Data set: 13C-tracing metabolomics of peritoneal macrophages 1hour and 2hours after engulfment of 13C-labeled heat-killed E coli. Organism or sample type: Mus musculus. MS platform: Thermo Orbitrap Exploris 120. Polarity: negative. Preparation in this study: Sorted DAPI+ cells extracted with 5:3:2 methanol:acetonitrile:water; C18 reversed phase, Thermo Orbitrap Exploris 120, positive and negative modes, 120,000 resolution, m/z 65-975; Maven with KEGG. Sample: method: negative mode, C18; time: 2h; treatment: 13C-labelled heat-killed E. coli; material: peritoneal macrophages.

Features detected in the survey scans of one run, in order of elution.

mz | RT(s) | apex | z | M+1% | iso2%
565.348 | 156 | 1.3e5 | - | - | -
818.548 | 156 | 1.1e5 | - | - | -
97.579 | 156 | 9.2e4 | - | - | -
713.492 | 156 | 2.0e5 | - | - | -
816.576 | 156 | 1.7e5 | - | - | -
501.230 | 156 | 1.3e5 | - | - | -
673.464 | 156 | 1.2e5 | - | - | -
448.239 | 156 | 1.0e5 | - | - | -
439.262 | 156 | 1.0e5 | - | - | -
555.350 | 156 | 9.4e4 | - | - | -
773.634 | 156 | 1.3e5 | - | - | -
405.304 | 156 | 1.1e5 | - | - | -
134.897 | 157 | 2.1e5 | - | - | -
147.959 | 157 | 1.4e5 | - | - | -
366.222 | 157 | 1.4e5 | - | - | -
168.989 | 157 | 8.7e4 | - | - | -
160.038 | 157 | 1.6e5 | - | - | -
88.839 | 157 | 1.3e5 | - | - | -
297.244 | 157 | 1.1e5 | - | - | -
702.542 | 157 | 1.2e5 | - | - | -
457.275 | 157 | 1.1e5 | - | - | -
387.294 | 157 | 9.4e4 | - | - | -
369.268 | 157 | 6.1e5 | - | - | -
554.346 | 157 | 3.4e5 | - | - | -
299.259 | 157 | 1.7e5 | - | - | -
315.254 | 157 | 1.3e5 | - | - | -
149.995 | 157 | 1.3e5 | - | - | -
415.262 | 158 | 2.6e5 | - | - | -
202.970 | 158 | 1.7e5 | - | - | -
467.232 | 158 | 1.5e5 | - | - | -
466.311 | 158 | 1.2e5 | - | - | -
417.259 | 158 | 1.1e5 | - | - | -
393.312 | 158 | 1.1e5 | - | - | -
255.088 | 158 | 1.0e5 | - | - | -
173.046 | 158 | 9.2e4 | - | - | -
532.299 | 158 | 3.2e5 | - | - | -
91.317 | 158 | 3.0e5 | - | - | -
505.206 | 158 | 2.6e5 | - | - | -
394.299 | 158 | 2.4e5 | - | - | -
455.279 | 158 | 2.4e5 | - | - | -
792.554 | 158 | 2.0e5 | - | - | -
551.363 | 158 | 1.9e5 | - | - | -
602.357 | 158 | 1.8e5 | - | - | -
331.284 | 158 | 1.7e5 | - | - | -
740.538 | 158 | 1.6e5 | - | - | -
745.558 | 158 | 1.5e5 | - | - | -
509.330 | 158 | 1.5e5 | - | - | -
790.538 | 158 | 1.5e5 | - | - | -
127.341 | 158 | 1.4e5 | - | - | -
747.565 | 158 | 1.3e5 | - | - | -
703.597 | 158 | 1.0e5 | - | - | -
813.549 | 158 | 6.2e5 | - | - | -
457.258 | 158 | 6.0e5 | - | - | -
486.274 | 158 | 5.0e5 | - | - | -
509.337 | 158 | 3.7e5 | - | - | -
517.261 | 158 | 3.1e5 | - | - | -
483.328 | 158 | 3.0e5 | - | - | -
581.401 | 158 | 1.7e5 | - | - | -
660.381 | 158 | 1.5e5 | - | - | -
845.610 | 158 | 1.4e5 | - | - | -
305.216 | 158 | 1.2e5 | - | - | -
673.463 | 158 | 1.2e5 | - | - | -
727.549 | 158 | 1.1e5 | - | - | -
411.288 | 158 | 1.1e5 | - | - | -
509.261 | 158 | 9.9e4 | - | - | -
450.298 | 158 | 1.6e5 | - | - | -
869.610 | 158 | 1.5e5 | - | - | -
98.619 | 158 | 1.3e5 | - | - | -
816.531 | 158 | 1.2e5 | - | - | -
479.118 | 158 | 1.2e5 | - | - | -
471.264 | 158 | 1.1e5 | - | - | -
256.236 | 158 | 1.0e5 | - | - | -
323.190 | 159 | 2.1e5 | - | - | -
112.999 | 159 | 1.7e5 | - | - | -
381.240 | 159 | 1.0e5 | - | - | -
503.209 | 159 | 3.7e5 | - | - | -
362.282 | 159 | 1.7e5 | - | - | -
443.234 | 159 | 1.5e5 | - | - | -
505.375 | 159 | 1.2e5 | - | - | -
278.188 | 159 | 1.1e5 | - | - | -
701.147 | 159 | 9.4e4 | - | - | -
701.535 | 159 | 8.8e4 | - | - | -
75.009 | 159 | 8.8e4 | - | - | -
91.567 | 159 | 7.4e4 | - | - | -
778.628 | 159 | 2.9e5 | - | - | -
399.221 | 159 | 1.7e5 | - | - | -
543.318 | 159 | 1.3e5 | - | - | -
185.075 | 159 | 1.3e5 | - | - | -
777.626 | 159 | 3.2e5 | - | - | -
711.505 | 159 | 1.7e5 | 1 | 66 | -
91.816 | 159 | 1.3e5 | - | - | -
540.330 | 159 | 1.1e5 | - | - | -
369.268 | 160 | 6.0e5 | - | - | -
825.565 | 160 | 5.9e5 | - | - | -
444.262 | 160 | 2.7e5 | - | - | -
692.973 | 160 | 1.7e5 | - | - | -
525.357 | 160 | 1.5e5 | - | - | -
890.575 | 160 | 1.5e5 | - | - | -
713.426 | 160 | 1.3e5 | - | - | -
335.021 | 160 | 1.2e5 | - | - | -
845.633 | 160 | 1.0e5 | - | - | -
343.177 | 160 | 1.0e5 | - | - | -
489.265 | 160 | 1.0e5 | - | - | -
154.869 | 160 | 7.7e4 | - | - | -
762.585 | 160 | 1.8e5 | - | - | -
735.981 | 160 | 1.4e5 | - | - | -
523.341 | 160 | 1.3e5 | - | - | -
135.042 | 160 | 1.1e5 | - | - | -
367.256 | 160 | 3.3e5 | - | - | -
91.317 | 160 | 2.9e5 | - | - | -
97.328 | 160 | 2.5e5 | - | - | -
531.305 | 160 | 2.3e5 | - | - | -
192.083 | 160 | 1.7e5 | - | - | -
72.993 | 160 | 1.7e5 | - | - | -
793.535 | 160 | 1.3e5 | - | - | -
83.025 | 161 | 5.6e5 | - | - | -
298.156 | 161 | 1.7e5 | - | - | -
591.333 | 161 | 1.6e5 | - | - | -
160.868 | 161 | 1.3e5 | - | - | -
338.237 | 161 | 1.3e5 | - | - | -
763.533 | 161 | 1.1e5 | - | - | -
422.150 | 161 | 1.1e5 | - | - | -
369.268 | 161 | 5.0e5 | - | - | -
471.274 | 161 | 1.5e5 | - | - | -
808.513 | 161 | 1.4e5 | - | - | -
710.471 | 161 | 1.2e5 | - | - | -
335.236 | 161 | 1.1e5 | - | - | -
365.226 | 161 | 5.0e5 | 1 | 28 | 43
659.544 | 161 | 4.3e5 | 1 | 38 | -
797.533 | 161 | 3.6e5 | 1 | 46 | -
539.326 | 161 | 1.4e5 | - | - | -
648.308 | 161 | 1.3e5 | - | - | -
726.499 | 161 | 1.2e5 | - | - | -
612.386 | 161 | 1.2e5 | - | - | -
256.236 | 161 | 1.1e5 | - | - | -
828.569 | 161 | 9.2e4 | - | - | -
327.180 | 161 | 8.9e4 | - | - | -
583.513 | 161 | 6.5e5 | 1 | 37 | -
299.259 | 161 | 2.4e5 | - | - | -
556.318 | 161 | 2.1e5 | - | - | -
408.269 | 161 | 1.5e5 | - | - | -
127.341 | 161 | 1.5e5 | - | - | -
398.258 | 161 | 1.4e5 | - | - | -
575.248 | 161 | 1.2e5 | - | - | -
738.507 | 162 | 1.4e5 | - | - | -
767.617 | 162 | 5.0e5 | 1 | 50 | -
766.613 | 162 | 4.9e5 | - | - | -
826.569 | 162 | 2.7e5 | - | - | -
764.606 | 162 | 2.4e5 | - | - | -
737.996 | 162 | 2.1e5 | - | - | -
772.633 | 162 | 1.9e5 | - | - | -
580.362 | 162 | 1.8e5 | - | - | -
611.329 | 162 | 1.7e5 | - | - | -
847.566 | 162 | 1.6e5 | - | - | -
504.211 | 162 | 1.2e5 | - | - | -
365.238 | 162 | 1.2e5 | - | - | -
331.284 | 162 | 1.0e5 | - | - | -
765.610 | 162 | 2.8e5 | - | - | -
509.342 | 162 | 2.6e5 | - | - | -
167.837 | 162 | 1.3e5 | - | - | -
539.391 | 162 | 1.8e5 | - | - | -
519.258 | 162 | 1.5e5 | - | - | -
126.905 | 162 | 1.2e5 | - | - | -
389.325 | 163 | 4.9e5 | - | - | -
688.482 | 163 | 1.6e5 | - | - | -
365.290 | 163 | 1.3e5 | - | - | -
816.532 | 163 | 1.3e5 | - | - | -
134.865 | 163 | 1.3e5 | - | - | -
268.059 | 163 | 1.1e5 | - | - | -
202.076 | 163 | 7.8e4 | - | - | -
776.576 | 163 | 2.3e5 | - | - | -
307.194 | 163 | 8.5e4 | - | - | -
381.240 | 163 | 8.3e4 | - | - | -
389.296 | 163 | 4.6e5 | - | - | -
339.231 | 163 | 2.7e5 | - | - | -
774.567 | 163 | 1.8e5 | - | - | -
127.341 | 163 | 1.3e5 | - | - | -
669.298 | 163 | 1.2e5 | - | - | -
91.816 | 163 | 1.1e5 | - | - | -
362.281 | 164 | 1.7e5 | - | - | -
391.289 | 164 | 1.5e5 | - | - | -
466.311 | 164 | 1.1e5 | - | - | -
101.510 | 164 | 9.8e4 | - | - | -
315.254 | 164 | 9.2e4 | - | - | -
802.553 | 164 | 1.3e5 | - | - | -
411.348 | 164 | 1.1e5 | - | - | -
712.988 | 164 | 2.2e5 | - | - | -
80.002 | 164 | 1.3e5 | - | - | -
65.482 | 164 | 7.0e4 | - | - | -
365.279 | 164 | 6.6e5 | - | - | -
369.268 | 164 | 5.7e5 | 1 | 12 | -
739.513 | 164 | 1.7e5 | - | - | -
773.634 | 164 | 1.3e5 | - | - | -
758.527 | 164 | 1.1e5 | - | - | -
114.020 | 164 | 9.1e4 | - | - | -
389.292 | 165 | 5.5e5 | - | - | -
315.210 | 165 | 3.0e5 | - | - | -
781.571 | 165 | 1.4e5 | - | - | -
248.582 | 165 | 1.4e5 | - | - | -
612.386 | 165 | 9.2e4 | - | - | -
